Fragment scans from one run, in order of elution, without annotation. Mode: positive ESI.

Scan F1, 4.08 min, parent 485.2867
177.115 [0.68] 189.162 [0.62] 201.158 [0.59] 207.097 [0.88] 209.099 [0.58] 220.068 [0.54] 223.130 [0.63] 234.069 [0.59] 249.132 [1.00] 252.182 [0.71] 254.086 [0.68] 265.153 [0.61] 279.135 [0.66] 285.034 [0.55] 285.176 [0.84] 294.148 [0.63] 298.119 [0.57] 304.154 [0.59] 331.086 [0.97] 333.239 [0.58] 378.180 [0.66] 404.308 [0.71] 423.247 [0.82] 423.301 [0.57] 456.234 [0.71] 460.248 [0.57] 483.234 [0.57] 483.290 [0.93]

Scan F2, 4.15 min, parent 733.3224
212.130 [0.04] 226.083 [0.07] 251.134 [0.05] 253.098 [0.13] 261.104 [0.04] 278.122 [0.04] 279.131 [0.04] 300.058 [0.04] 307.142 [0.05] 319.146 [0.04] 336.148 [0.14] 337.152 [0.06] 363.210 [0.05] 365.156 [0.09] 365.186 [0.09] 367.167 [1.00] 368.168 [0.10] 369.174 [0.09] 382.724 [0.04] 427.287 [0.06] 469.245 [0.04] 474.677 [0.04] 504.043 [0.05] 560.960 [0.06] 626.341 [0.04] 699.311 [0.04] 700.276 [0.04] 705.255 [0.07]

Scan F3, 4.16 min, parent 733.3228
207.119 [0.08] 212.090 [0.08] 220.107 [0.06] 270.195 [0.07] 320.657 [0.08] 335.146 [0.10] 336.151 [0.17] 337.149 [0.11] 351.131 [0.08] 364.189 [0.11] 365.151 [0.15] 367.101 [0.09] 367.168 [1.00] 368.168 [0.14] 369.168 [0.07] 369.199 [0.14] 393.267 [0.10] 411.207 [0.06] 515.309 [0.08] 548.646 [0.09] 555.159 [0.07] 575.168 [0.07] 582.174 [0.07] 641.221 [0.07] 653.263 [0.06] 665.223 [0.07] 715.267 [0.09] 733.326 [0.08]

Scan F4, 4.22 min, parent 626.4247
199.181 [0.17] 218.136 [0.20] 227.176 [0.22] 264.145 [0.15] 269.145 [0.22] 270.215 [0.22] 272.217 [0.21] 286.171 [0.28] 290.104 [0.20] 298.216 [0.32] 299.217 [0.34] 317.068 [0.35] 329.222 [0.32] 341.255 [0.18] 399.254 [0.20] 400.251 [0.17] 501.274 [0.16] 513.337 [0.29] 530.153 [0.15] 591.307 [0.17] 598.428 [0.16] 608.404 [0.53] 609.292 [0.16] 609.410 [0.16] 609.497 [0.17] 623.227 [0.15] 624.343 [0.16] 626.424 [1.00]

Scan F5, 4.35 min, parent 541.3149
177.054 [0.05] 195.117 [0.04] 205.119 [0.06] 219.173 [0.06] 229.093 [0.04] 233.115 [0.05] 241.118 [0.06] 253.118 [0.04] 257.193 [0.04] 271.051 [0.04] 277.135 [0.06] 286.117 [0.05] 321.194 [0.04] 331.155 [0.04] 334.221 [0.04] 371.191 [0.04] 376.229 [0.04] 387.131 [0.05] 413.180 [0.04] 454.214 [0.04] 456.654 [0.05] 458.182 [0.05] 468.682 [0.04] 494.188 [0.04] 527.258 [0.05] 539.268 [0.07] 539.310 [0.10] 541.309 [1.00]

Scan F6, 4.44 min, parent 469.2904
175.073 [0.09] 181.109 [0.09] 185.062 [0.08] 191.142 [0.09] 209.099 [0.07] 215.071 [0.07] 219.073 [0.07] 231.140 [0.09] 238.142 [0.08] 249.161 [0.07] 251.053 [0.08] 277.076 [0.08] 277.216 [0.08] 283.215 [0.11] 292.182 [0.08] 297.184 [0.07] 298.047 [0.08] 307.135 [0.08] 335.067 [0.08] 339.190 [0.10] 357.151 [0.07] 367.130 [0.07] 375.228 [0.08] 411.209 [0.07] 423.243 [0.09] 425.259 [0.10] 451.295 [0.10] 469.289 [1.00]

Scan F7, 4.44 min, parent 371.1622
184.074 [0.14] 187.108 [0.12] 196.143 [0.11] 204.115 [0.12] 205.063 [0.12] 216.135 [0.14] 220.192 [0.12] 226.087 [0.21] 228.102 [0.11] 231.179 [0.12] 247.168 [0.12] 251.108 [0.15] 255.168 [0.14] 256.084 [0.19] 267.114 [0.39] 268.111 [0.21] 271.056 [0.17] 279.115 [0.83] 280.096 [0.14] 280.113 [0.13] 287.192 [0.12] 297.124 [1.00] 298.123 [0.18] 298.190 [0.13] 311.125 [0.21] 319.198 [0.11] 324.173 [0.12] 358.086 [0.12]

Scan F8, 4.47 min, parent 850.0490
187.146 [0.08] 272.106 [0.13] 275.202 [0.10] 305.136 [0.08] 335.157 [0.07] 352.219 [0.08] 361.203 [0.08] 427.097 [0.07] 427.194 [0.08] 449.245 [0.07] 483.221 [0.07] 484.199 [0.07] 486.296 [0.12] 487.333 [0.07] 509.684 [0.09] 558.274 [0.08] 572.643 [0.08] 588.698 [0.09] 631.262 [0.09] 703.576 [0.10] 736.282 [0.08] 768.360 [0.09] 776.738 [0.08] 808.000 [1.00] 809.004 [0.27] 846.467 [0.09] 847.464 [0.08] 848.387 [0.08]

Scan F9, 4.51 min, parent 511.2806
177.171 [0.06] 206.088 [0.08] 209.108 [0.06] 259.054 [0.07] 274.052 [0.07] 279.083 [0.06] 304.190 [0.07] 323.215 [0.06] 326.144 [0.07] 341.189 [1.00] 342.186 [0.38] 351.219 [0.07] 353.246 [0.12] 365.185 [0.06] 374.137 [0.06] 375.057 [0.06] 379.188 [0.08] 381.216 [0.06] 387.090 [0.07] 396.228 [0.06] 411.676 [0.06] 463.188 [0.06] 481.182 [0.06] 481.269 [0.07] 496.273 [0.06] 509.262 [0.06] 509.323 [0.68] 511.278 [0.20]

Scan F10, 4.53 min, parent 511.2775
185.095 [0.05] 188.093 [0.05] 189.090 [0.05] 202.122 [0.06] 203.146 [0.06] 217.157 [0.06] 225.121 [0.05] 235.095 [0.07] 261.057 [0.05] 264.083 [0.08] 267.913 [0.05] 278.128 [0.06] 324.163 [0.05] 339.984 [0.06] 341.186 [0.61] 342.196 [0.05] 357.211 [0.06] 365.222 [0.05] 395.221 [0.05] 395.449 [0.05] 405.160 [0.10] 416.146 [0.05] 452.222 [0.07] 459.202 [0.05] 463.258 [0.06] 495.322 [0.06] 509.266 [0.12] 509.323 [1.00]

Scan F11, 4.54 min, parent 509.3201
177.018 [0.06] 179.086 [0.10] 206.164 [0.07] 218.160 [0.07] 221.150 [0.07] 233.158 [0.07] 245.064 [0.07] 271.184 [0.07] 341.189 [0.20] 345.052 [0.07] 347.189 [0.09] 349.217 [0.06] 354.236 [0.09] 357.157 [0.11] 360.197 [0.08] 363.182 [0.06] 385.190 [0.09] 419.303 [0.07] 420.713 [0.07] 426.301 [0.07] 444.171 [0.09] 447.227 [0.07] 451.223 [0.08] 458.255 [0.09] 473.367 [0.06] 477.174 [0.07] 507.291 [0.21] 509.320 [1.00]

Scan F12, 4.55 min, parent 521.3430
175.113 [0.54] 188.147 [0.58] 189.160 [0.54] 200.151 [0.81] 211.145 [0.74] 225.153 [0.62] 227.195 [0.52] 233.153 [0.62] 245.153 [0.82] 257.159 [0.55] 260.210 [0.54] 269.146 [0.63] 271.209 [0.55] 321.210 [0.66] 356.685 [0.57] 359.312 [0.59] 393.233 [0.65] 404.108 [0.55] 407.307 [0.74] 409.273 [0.55] 455.312 [0.85] 456.317 [0.93] 473.335 [0.65] 481.276 [0.61] 487.304 [0.82] 489.234 [0.56] 519.252 [0.57] 519.288 [1.00]

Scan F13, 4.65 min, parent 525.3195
187.088 [0.12] 194.164 [0.09] 209.152 [0.10] 227.039 [0.09] 227.142 [0.11] 236.143 [0.09] 237.169 [0.12] 245.157 [0.10] 275.122 [0.19] 285.179 [0.09] 288.039 [0.12] 325.190 [0.10] 331.083 [0.14] 331.141 [0.10] 347.200 [0.09] 355.158 [0.13] 396.158 [0.09] 397.222 [0.09] 411.208 [0.10] 442.248 [0.12] 453.135 [0.12] 478.248 [0.12] 507.274 [0.10] 509.244 [0.09] 522.241 [0.09] 522.302 [0.14] 523.288 [0.27] 525.313 [1.00]

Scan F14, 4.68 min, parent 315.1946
179.091 [0.22] 181.095 [0.33] 183.086 [0.15] 184.007 [0.20] 187.113 [0.15] 189.090 [0.21] 195.116 [0.88] 197.145 [0.15] 199.047 [0.15] 201.132 [0.19] 207.118 [0.29] 208.118 [0.16] 209.134 [0.20] 217.020 [0.15] 222.132 [0.21] 225.158 [0.25] 243.090 [0.19] 251.179 [0.16] 254.201 [0.16] 264.984 [0.15] 267.136 [0.15] 269.191 [0.16] 271.198 [0.50] 274.182 [0.15] 283.149 [0.15] 297.137 [0.14] 298.186 [0.21] 315.191 [1.00]

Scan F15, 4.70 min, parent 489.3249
189.163 [0.09] 195.115 [0.11] 197.104 [0.07] 201.132 [0.07] 227.101 [0.09] 227.147 [0.07] 229.166 [0.09] 231.141 [0.10] 239.179 [0.06] 243.180 [0.08] 245.116 [0.06] 249.155 [0.09] 255.177 [0.08] 263.171 [0.07] 285.158 [0.07] 321.224 [0.12] 329.210 [0.06] 409.299 [0.07] 445.212 [0.06] 451.319 [0.06] 452.324 [0.06] 453.342 [0.08] 469.256 [0.09] 469.329 [0.17] 470.332 [0.11] 471.343 [0.13] 487.287 [0.11] 487.341 [1.00]

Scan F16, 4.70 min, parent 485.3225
181.110 [0.49] 185.135 [0.49] 193.115 [0.52] 198.050 [0.50] 205.124 [0.82] 209.117 [0.52] 217.121 [0.58] 233.159 [0.45] 255.170 [0.61] 265.167 [0.50] 273.195 [0.67] 303.122 [0.48] 331.235 [0.60] 347.140 [0.49] 349.216 [0.81] 359.262 [0.47] 362.258 [0.45] 369.179 [0.48] 393.266 [0.50] 423.105 [0.57] 437.344 [0.51] 451.290 [0.99] 467.320 [0.67] 469.291 [0.93] 469.323 [1.00] 470.334 [0.51] 483.329 [0.49] 485.327 [0.55]

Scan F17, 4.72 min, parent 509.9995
197.080 [0.50] 246.194 [0.51] 251.108 [0.71] 269.169 [0.53] 283.141 [0.56] 285.149 [0.48] 289.190 [0.75] 303.198 [0.58] 311.177 [0.48] 319.175 [0.53] 336.173 [0.55] 337.296 [0.63] 348.189 [0.80] 356.228 [0.50] 360.965 [0.51] 361.148 [0.52] 395.486 [0.51] 397.270 [0.48] 399.295 [0.48] 403.296 [0.58] 413.295 [0.49] 421.239 [0.67] 443.312 [0.69] 453.279 [0.49] 456.251 [0.53] 474.322 [0.53] 507.294 [1.00] 508.338 [0.52]

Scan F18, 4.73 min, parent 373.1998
185.078 [0.08] 193.111 [0.08] 203.147 [0.12] 204.185 [0.09] 217.081 [0.07] 219.144 [0.11] 223.130 [0.10] 224.061 [0.08] 226.131 [0.15] 228.057 [0.09] 230.152 [0.10] 241.101 [0.11] 241.196 [0.08] 243.056 [0.08] 252.991 [0.08] 267.071 [0.13] 274.004 [0.07] 276.135 [0.07] 285.104 [0.08] 298.043 [0.11] 304.015 [0.07] 313.141 [0.07] 317.101 [0.12] 335.178 [0.07] 341.117 [0.09] 371.156 [0.20] 371.198 [0.07] 373.196 [1.00]

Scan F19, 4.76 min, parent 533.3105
175.155 [0.20] 187.148 [0.22] 191.144 [0.23] 201.125 [0.19] 205.158 [0.44] 209.134 [0.18] 218.125 [0.22] 227.139 [0.19] 233.152 [0.30] 251.131 [0.23] 255.171 [0.31] 263.129 [0.38] 265.133 [0.19] 267.152 [0.21] 269.188 [0.30] 271.166 [0.21] 285.163 [0.26] 347.116 [0.25] 451.289 [0.28] 469.311 [0.19] 471.257 [0.27] 485.288 [0.20] 515.301 [0.32] 516.314 [0.25] 517.320 [0.22] 531.239 [0.28] 531.356 [0.21] 533.306 [1.00]

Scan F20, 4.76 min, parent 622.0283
184.072 [0.10] 283.208 [0.09] 316.174 [0.10] 325.233 [0.09] 329.165 [0.12] 333.128 [0.10] 347.162 [0.12] 353.167 [0.14] 357.209 [0.12] 363.190 [0.08] 389.187 [0.14] 391.206 [0.10] 445.282 [0.09] 488.339 [0.08] 497.257 [0.10] 508.273 [0.10] 518.314 [0.08] 523.315 [0.09] 561.286 [0.09] 564.194 [0.09] 584.224 [0.10] 590.199 [0.11] 599.582 [0.09] 602.263 [0.09] 603.243 [0.09] 611.321 [0.15] 620.312 [0.09] 622.027 [1.00]

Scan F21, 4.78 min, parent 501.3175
173.136 [0.26] 185.132 [0.20] 187.109 [0.17] 189.128 [0.16] 191.141 [0.27] 201.163 [0.86] 202.165 [0.24] 208.061 [0.28] 215.142 [0.18] 215.179 [0.63] 216.183 [0.30] 229.156 [0.36] 239.177 [0.17] 243.136 [0.17] 253.196 [0.17] 321.258 [0.19] 339.268 [0.73] 340.270 [0.41] 382.205 [0.20] 383.211 [0.17] 449.305 [0.18] 464.281 [0.80] 465.287 [0.32] 467.315 [0.27] 483.309 [0.45] 484.311 [0.26] 485.334 [0.22] 501.321 [1.00]

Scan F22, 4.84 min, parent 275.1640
123.944 [0.11] 173.099 [0.16] 173.142 [0.10] 174.099 [0.07] 176.115 [0.06] 183.121 [0.14] 184.083 [0.06] 185.129 [0.07] 201.123 [0.11] 203.110 [0.11] 211.150 [0.14] 212.156 [0.09] 213.157 [0.06] 215.134 [0.10] 215.183 [0.08] 217.126 [0.14] 221.134 [0.08] 229.157 [0.42] 230.170 [0.07] 230.191 [0.14] 231.173 [0.10] 239.141 [0.09] 247.165 [0.08] 257.110 [0.08] 258.161 [0.09] 260.142 [0.07] 261.125 [0.07] 275.166 [1.00]

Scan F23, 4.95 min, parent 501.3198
186.146 [0.10] 191.142 [0.16] 217.162 [0.10] 227.175 [0.12] 231.136 [0.09] 239.176 [0.09] 241.120 [0.11] 267.162 [0.10] 287.165 [0.09] 287.199 [0.08] 327.150 [0.11] 331.246 [0.09] 419.293 [0.11] 421.271 [0.08] 421.321 [0.08] 437.300 [0.12] 439.328 [0.09] 455.315 [0.17] 465.302 [0.18] 467.317 [0.11] 468.318 [0.11] 483.312 [0.36] 484.312 [0.13] 485.334 [0.08] 486.325 [0.08] 499.257 [0.09] 499.312 [0.12] 501.324 [1.00]

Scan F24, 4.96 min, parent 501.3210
185.097 [0.12] 187.156 [0.10] 189.168 [0.10] 199.116 [0.09] 201.127 [0.12] 203.151 [0.16] 211.143 [0.11] 217.123 [0.14] 218.044 [0.09] 221.153 [0.10] 231.138 [0.14] 257.189 [0.10] 259.170 [0.09] 307.197 [0.11] 322.200 [0.09] 326.223 [0.12] 361.252 [0.11] 403.296 [0.09] 409.304 [0.10] 441.293 [0.12] 457.330 [0.18] 465.294 [0.22] 469.259 [0.09] 481.260 [0.11] 483.308 [0.36] 484.316 [0.18] 499.303 [0.11] 501.317 [1.00]

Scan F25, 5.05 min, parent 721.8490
202.131 [0.12] 203.173 [0.12] 217.156 [0.14] 231.137 [0.14] 252.153 [0.12] 294.063 [0.12] 306.711 [0.15] 357.233 [0.15] 367.236 [0.16] 375.108 [0.14] 383.300 [0.14] 386.191 [0.12] 391.212 [0.18] 421.211 [0.12] 421.348 [0.18] 422.359 [0.13] 426.221 [0.22] 427.219 [0.22] 437.342 [0.18] 438.230 [0.22] 438.344 [0.14] 440.242 [0.24] 452.252 [0.14] 597.831 [0.13] 601.158 [0.16] 630.416 [1.00] 631.414 [0.41] 648.419 [0.14]

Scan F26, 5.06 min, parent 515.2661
187.147 [0.18] 189.160 [0.17] 201.165 [0.26] 212.133 [0.12] 222.133 [0.11] 259.200 [0.11] 301.152 [0.11] 307.241 [0.14] 338.302 [0.12] 346.128 [0.13] 355.174 [0.14] 385.196 [0.11] 398.063 [0.11] 419.326 [0.32] 423.262 [0.11] 425.234 [0.12] 437.339 [1.00] 438.336 [0.14] 453.294 [0.13] 455.326 [0.15] 467.319 [0.11] 469.299 [0.15] 483.318 [0.11] 484.319 [0.13] 499.306 [0.24] 512.312 [0.11] 513.276 [0.31] 515.263 [0.21]

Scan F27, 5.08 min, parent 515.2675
177.093 [0.34] 191.149 [0.24] 194.092 [0.22] 207.136 [0.28] 215.142 [0.25] 215.177 [0.25] 220.073 [0.21] 243.091 [0.22] 261.107 [0.23] 269.189 [0.24] 271.205 [0.23] 351.145 [0.30] 398.231 [0.19] 428.216 [0.21] 437.338 [1.00] 438.341 [0.46] 439.354 [0.53] 443.260 [0.19] 451.280 [0.22] 453.265 [0.24] 460.316 [0.21] 473.320 [0.25] 481.254 [0.20] 499.014 [0.22] 512.308 [0.29] 513.263 [0.27] 513.306 [0.56] 515.272 [0.37]

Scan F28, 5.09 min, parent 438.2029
211.088 [0.11] 220.144 [0.09] 223.102 [0.12] 224.116 [0.17] 227.057 [0.09] 248.114 [0.09] 249.170 [0.12] 265.155 [0.09] 271.116 [0.15] 273.131 [0.10] 275.138 [0.13] 305.162 [0.11] 317.151 [0.17] 319.162 [0.11] 339.173 [0.10] 342.177 [0.09] 347.154 [0.11] 348.170 [1.00] 349.167 [0.10] 350.336 [0.11] 364.184 [0.16] 365.125 [0.11] 372.096 [0.11] 379.033 [0.09] 407.131 [0.13] 407.187 [0.12] 409.329 [0.09] 438.201 [0.14]

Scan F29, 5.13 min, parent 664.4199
177.054 [0.17] 187.153 [0.16] 188.148 [0.17] 195.114 [0.22] 198.132 [0.17] 201.162 [0.19] 232.180 [0.27] 247.084 [0.18] 251.179 [0.15] 255.160 [0.16] 275.164 [0.18] 283.251 [0.16] 285.187 [0.30] 322.179 [0.23] 328.170 [0.18] 344.161 [0.16] 354.126 [0.26] 419.214 [0.16] 443.114 [0.17] 500.292 [0.16] 520.268 [0.19] 553.749 [0.20] 601.310 [0.16] 617.360 [0.22] 647.317 [0.20] 661.390 [1.00] 662.379 [0.17] 662.515 [0.18]

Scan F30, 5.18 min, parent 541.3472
208.175 [0.18] 209.087 [0.14] 243.931 [0.11] 251.141 [0.15] 252.181 [0.11] 269.187 [0.11] 273.140 [0.12] 288.111 [0.12] 303.209 [0.13] 339.161 [0.13] 344.716 [0.11] 346.148 [0.17] 352.270 [0.11] 354.151 [0.14] 382.183 [0.15] 393.664 [0.13] 454.281 [0.11] 466.945 [0.14] 475.263 [0.11] 483.202 [0.11] 497.287 [0.16] 521.292 [0.12] 523.304 [0.22] 525.322 [0.13] 539.244 [0.14] 539.329 [0.13] 539.416 [0.12] 541.346 [1.00]

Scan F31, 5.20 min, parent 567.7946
184.075 [0.53] 185.079 [0.16] 187.161 [0.16] 189.161 [0.16] 201.160 [0.23] 203.181 [0.27] 205.162 [0.18] 245.145 [0.23] 268.136 [0.27] 274.165 [0.19] 281.223 [0.21] 295.168 [0.17] 321.204 [0.17] 353.069 [0.16] 394.203 [0.18] 419.189 [0.21] 424.217 [0.20] 445.107 [0.17] 484.312 [0.19] 527.331 [1.00] 528.343 [0.47] 531.325 [0.21] 532.273 [0.17] 542.843 [0.22] 546.387 [0.17] 549.257 [0.22] 551.282 [0.20] 565.304 [0.20]

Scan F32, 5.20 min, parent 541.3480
205.082 [0.53] 215.078 [0.67] 215.148 [0.64] 227.182 [0.75] 232.162 [0.56] 237.055 [0.61] 255.173 [0.60] 259.168 [0.67] 280.001 [0.61] 293.170 [0.71] 325.210 [0.51] 331.214 [0.53] 333.191 [0.60] 345.173 [0.64] 367.273 [0.75] 393.330 [0.65] 401.196 [0.75] 417.201 [0.66] 432.230 [0.65] 458.351 [0.53] 474.655 [0.57] 489.167 [0.55] 497.322 [0.65] 506.268 [0.53] 523.304 [0.74] 525.310 [0.81] 539.256 [1.00] 539.314 [0.92]

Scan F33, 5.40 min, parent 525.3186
206.159 [0.06] 225.096 [0.06] 228.140 [0.08] 232.176 [0.06] 245.152 [0.07] 254.200 [0.06] 259.087 [0.08] 274.157 [0.06] 293.135 [0.07] 334.164 [0.06] 337.210 [0.07] 348.133 [0.05] 365.133 [0.06] 367.229 [0.06] 388.236 [0.06] 420.323 [0.06] 470.231 [0.05] 474.249 [0.06] 480.233 [0.07] 485.222 [0.07] 485.742 [0.06] 497.203 [0.06] 507.265 [0.08] 523.216 [0.07] 523.285 [0.11] 523.320 [0.17] 523.416 [0.06] 525.322 [1.00]

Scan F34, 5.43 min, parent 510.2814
179.108 [0.23] 207.064 [0.27] 211.147 [0.29] 215.175 [0.25] 227.179 [0.22] 241.147 [0.36] 255.142 [0.21] 256.184 [0.23] 283.109 [0.27] 300.152 [0.21] 311.242 [0.27] 319.149 [0.24] 326.972 [0.21] 334.135 [0.29] 335.258 [1.00] 337.261 [0.28] 360.247 [0.27] 369.118 [0.21] 373.183 [0.23] 384.203 [0.34] 408.220 [0.24] 409.308 [0.30] 415.160 [0.24] 478.197 [0.22] 493.291 [0.34] 502.385 [0.26] 507.264 [0.23] 508.299 [0.29]

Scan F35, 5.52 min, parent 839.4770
167.137 [0.09] 187.149 [0.23] 217.194 [0.09] 224.089 [0.09] 224.112 [0.11] 282.178 [0.12] 289.221 [0.16] 316.059 [0.09] 369.210 [0.10] 371.225 [0.13] 372.220 [0.10] 429.146 [0.15] 437.344 [1.00] 438.345 [0.21] 456.350 [0.13] 463.204 [0.09] 476.157 [0.10] 523.291 [0.12] 528.139 [0.09] 536.752 [0.10] 541.331 [0.09] 555.259 [0.12] 574.776 [0.10] 626.074 [0.09] 642.410 [0.13] 649.678 [0.10] 836.415 [0.09] 837.409 [0.15]

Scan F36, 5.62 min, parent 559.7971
173.131 [0.14] 175.146 [0.16] 187.156 [0.21] 189.161 [0.26] 191.181 [0.38] 192.064 [0.14] 201.164 [0.42] 203.179 [0.58] 213.162 [0.15] 215.172 [0.16] 217.158 [0.14] 217.192 [0.21] 231.171 [0.20] 255.087 [0.21] 259.211 [0.14] 351.306 [0.13] 365.320 [0.24] 393.348 [0.24] 403.338 [0.25] 411.365 [0.17] 412.209 [0.25] 421.342 [1.00] 422.348 [0.43] 424.206 [0.13] 426.226 [0.20] 438.225 [0.46] 439.355 [0.32] 440.245 [0.17]

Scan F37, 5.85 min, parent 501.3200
177.094 [0.14] 189.162 [0.14] 203.142 [0.19] 203.175 [0.17] 205.158 [0.18] 218.109 [0.15] 235.162 [0.26] 242.114 [0.15] 247.147 [0.14] 253.150 [0.16] 289.190 [0.25] 331.128 [0.15] 396.265 [0.17] 399.292 [0.14] 403.274 [0.18] 413.304 [0.76] 427.311 [0.20] 435.286 [0.19] 437.313 [0.22] 453.295 [0.17] 455.309 [0.53] 456.316 [0.18] 465.300 [0.20] 480.279 [0.36] 483.312 [1.00] 484.306 [0.54] 499.279 [0.17] 501.315 [0.62]

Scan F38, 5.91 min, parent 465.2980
175.019 [0.11] 197.130 [0.08] 213.169 [0.13] 221.120 [0.11] 235.092 [0.10] 241.854 [0.11] 243.065 [0.14] 245.188 [0.08] 261.264 [0.10] 272.112 [0.12] 284.291 [0.08] 289.141 [0.12] 290.086 [0.09] 297.223 [0.09] 303.212 [0.13] 319.194 [0.08] 337.212 [0.09] 351.264 [0.09] 367.215 [0.10] 369.275 [0.09] 390.090 [0.12] 393.205 [0.08] 396.650 [0.09] 412.293 [0.11] 422.312 [0.11] 463.260 [0.08] 463.309 [0.08] 465.296 [1.00]

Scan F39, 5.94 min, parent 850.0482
183.030 [0.09] 211.135 [0.12] 265.124 [0.11] 307.161 [0.12] 354.198 [0.11] 359.212 [0.09] 366.146 [0.11] 373.237 [0.12] 383.227 [0.15] 410.359 [0.11] 437.185 [0.15] 485.334 [0.09] 501.155 [0.09] 508.311 [0.15] 509.313 [0.10] 512.367 [0.13] 515.285 [0.11] 523.480 [0.22] 535.283 [0.10] 535.355 [0.09] 679.445 [0.10] 773.253 [0.11] 808.000 [1.00] 809.015 [0.14] 810.022 [0.12] 832.400 [0.09] 834.032 [0.10] 846.445 [0.09]

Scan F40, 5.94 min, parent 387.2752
169.057 [0.09] 206.991 [0.05] 209.082 [0.04] 211.154 [0.05] 213.126 [0.04] 215.108 [0.06] 217.160 [0.05] 228.196 [0.05] 232.179 [0.03] 237.076 [0.04] 256.098 [0.03] 260.161 [0.05] 262.043 [0.05] 269.188 [0.03] 274.176 [0.07] 277.069 [0.04] 282.950 [0.04] 308.228 [0.05] 309.184 [0.06] 328.218 [0.05] 333.166 [0.03] 343.208 [0.03] 348.125 [0.03] 353.161 [0.03] 357.206 [0.18] 367.147 [0.04] 385.239 [0.03] 387.271 [1.00]

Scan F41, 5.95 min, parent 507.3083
173.128 [0.10] 184.075 [0.12] 185.074 [0.06] 189.130 [0.05] 195.176 [0.09] 199.149 [0.07] 201.125 [0.06] 203.149 [0.07] 205.131 [0.06] 213.168 [0.12] 228.065 [0.06] 231.074 [0.06] 243.137 [0.07] 255.210 [0.07] 256.220 [0.06] 265.180 [0.06] 275.058 [0.06] 292.177 [0.07] 295.118 [0.06] 305.142 [0.05] 344.153 [0.07] 362.201 [0.07] 407.076 [0.06] 443.348 [0.10] 444.376 [0.07] 465.283 [0.06] 505.338 [0.10] 507.311 [1.00]

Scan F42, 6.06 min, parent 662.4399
169.127 [0.08] 187.148 [0.19] 197.134 [0.09] 205.164 [0.09] 247.129 [0.09] 253.194 [0.08] 257.126 [0.08] 257.210 [0.08] 285.184 [0.14] 304.071 [0.08] 337.105 [0.86] 337.159 [0.08] 338.107 [0.15] 341.092 [0.08] 345.241 [1.00] 346.241 [0.38] 347.252 [0.11] 373.165 [0.10] 382.688 [0.11] 420.201 [0.16] 437.341 [0.10] 443.263 [0.09] 447.191 [0.09] 510.799 [0.10] 602.301 [0.11] 603.303 [0.15] 628.581 [0.13] 659.417 [0.10]

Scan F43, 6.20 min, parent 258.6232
176.959 [0.61] 184.092 [0.27] 192.959 [0.29] 196.120 [0.15] 199.081 [0.21] 200.207 [0.30] 202.130 [0.54] 210.970 [1.00] 225.188 [0.55] 228.984 [0.56] 233.080 [0.40] 243.212 [0.31] 256.265 [0.40]

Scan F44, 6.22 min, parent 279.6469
164.988 [0.17] 181.025 [0.33] 184.074 [0.43] 189.047 [0.09] 209.089 [0.12] 210.089 [0.13] 211.968 [0.07] 217.165 [0.11] 220.022 [0.14] 228.975 [0.13] 230.990 [0.12] 233.148 [0.13] 240.058 [0.12] 240.099 [1.00] 251.130 [0.18] 254.988 [0.23] 257.121 [0.10] 260.930 [0.10] 264.125 [0.13] 267.129 [0.08] 274.173 [0.10] 276.992 [0.15]

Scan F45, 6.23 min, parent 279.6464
181.023 [0.18] 184.075 [0.55] 191.143 [0.13] 192.956 [0.23] 193.081 [0.10] 210.091 [0.09] 210.974 [0.43] 215.185 [0.14] 221.079 [0.08] 224.098 [0.10] 231.109 [0.09] 233.147 [0.08] 239.092 [0.10] 240.101 [1.00] 241.108 [0.15] 241.973 [0.11] 244.019 [0.17] 246.989 [0.14] 250.101 [0.12] 254.996 [0.08] 259.122 [0.10] 264.242 [0.18] 268.075 [0.08]

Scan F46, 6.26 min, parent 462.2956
172.151 [0.08] 181.122 [0.08] 182.058 [1.00] 191.176 [0.08] 201.162 [0.18] 209.146 [0.09] 225.174 [0.11] 228.140 [0.09] 229.122 [0.08] 229.188 [0.13] 260.174 [0.08] 264.243 [0.07] 267.177 [0.09] 274.177 [0.10] 287.205 [0.10] 305.191 [0.08] 311.192 [0.10] 319.253 [0.08] 331.130 [0.09] 331.153 [0.08] 335.098 [0.11] 337.276 [0.64] 338.283 [0.15] 359.184 [0.08] 405.326 [0.09] 409.206 [0.10] 428.162 [0.09] 439.143 [0.09]

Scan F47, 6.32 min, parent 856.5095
483.246 [0.67] 484.253 [0.20] 542.321 [1.00] 543.325 [0.29] 544.327 [0.05]

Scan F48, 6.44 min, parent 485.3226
203.141 [0.64] 205.190 [0.24] 207.119 [0.21] 231.172 [0.20] 246.154 [0.26] 247.147 [0.23] 302.185 [0.25] 308.247 [0.33] 311.264 [0.25] 315.197 [0.26] 345.264 [0.22] 383.256 [0.34] 383.298 [0.25] 395.290 [0.20] 397.201 [0.19] 406.295 [0.22] 406.333 [0.22] 419.292 [0.21] 421.312 [0.22] 424.289 [0.22] 447.288 [0.19] 451.322 [0.23] 467.238 [0.19] 467.316 [0.27] 468.305 [0.27] 469.331 [1.00] 483.312 [0.25] 485.321 [0.27]

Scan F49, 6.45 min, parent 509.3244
184.066 [0.11] 185.112 [0.09] 197.102 [0.11] 203.109 [0.10] 219.043 [0.11] 219.176 [0.10] 227.178 [0.09] 235.998 [0.10] 250.925 [0.09] 256.135 [0.10] 280.150 [0.13] 288.136 [0.16] 308.181 [0.08] 315.168 [0.09] 324.119 [0.08] 339.175 [0.09] 347.172 [0.22] 367.200 [0.10] 370.998 [0.09] 378.268 [0.08] 426.104 [0.10] 437.306 [0.12] 454.305 [0.11] 476.759 [0.11] 477.297 [0.08] 483.314 [0.11] 507.303 [0.14] 509.317 [1.00]

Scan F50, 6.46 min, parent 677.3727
210.136 [0.05] 236.159 [0.05] 247.093 [0.06] 255.110 [0.05] 296.219 [0.05] 299.204 [0.12] 307.223 [0.05] 313.272 [0.05] 317.208 [0.07] 327.181 [0.06] 359.213 [0.05] 361.175 [0.06] 364.978 [0.05] 407.240 [0.05] 412.222 [0.06] 433.314 [0.05] 453.326 [0.06] 488.382 [0.05] 496.272 [0.06] 515.316 [0.05] 519.303 [0.05] 560.316 [0.05] 595.346 [0.05] 601.034 [0.05] 674.289 [0.05] 674.444 [0.05] 675.406 [0.05] 677.372 [1.00]

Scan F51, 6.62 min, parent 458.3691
175.148 [0.14] 185.101 [0.11] 187.147 [0.09] 189.160 [0.16] 191.102 [0.08] 191.179 [0.10] 201.166 [0.19] 203.182 [0.14] 205.157 [0.11] 207.169 [0.08] 215.174 [0.08] 217.161 [0.09] 230.200 [0.09] 231.176 [0.38] 235.166 [0.12] 241.193 [0.15] 243.165 [0.08] 243.204 [0.08] 245.186 [0.09] 249.182 [0.11] 255.181 [0.09] 285.218 [0.23] 303.233 [0.11] 351.302 [0.08] 421.343 [0.16] 439.358 [0.22] 440.359 [0.13] 458.370 [1.00]

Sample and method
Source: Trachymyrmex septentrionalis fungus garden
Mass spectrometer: maXis
Study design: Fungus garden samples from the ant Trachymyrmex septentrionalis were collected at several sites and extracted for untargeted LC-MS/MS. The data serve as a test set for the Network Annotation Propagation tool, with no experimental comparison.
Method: C18 reversed phase, ESI, maXis Q-TOF
Material: fungus garden
Extract: dichloromethane/methanol
Project: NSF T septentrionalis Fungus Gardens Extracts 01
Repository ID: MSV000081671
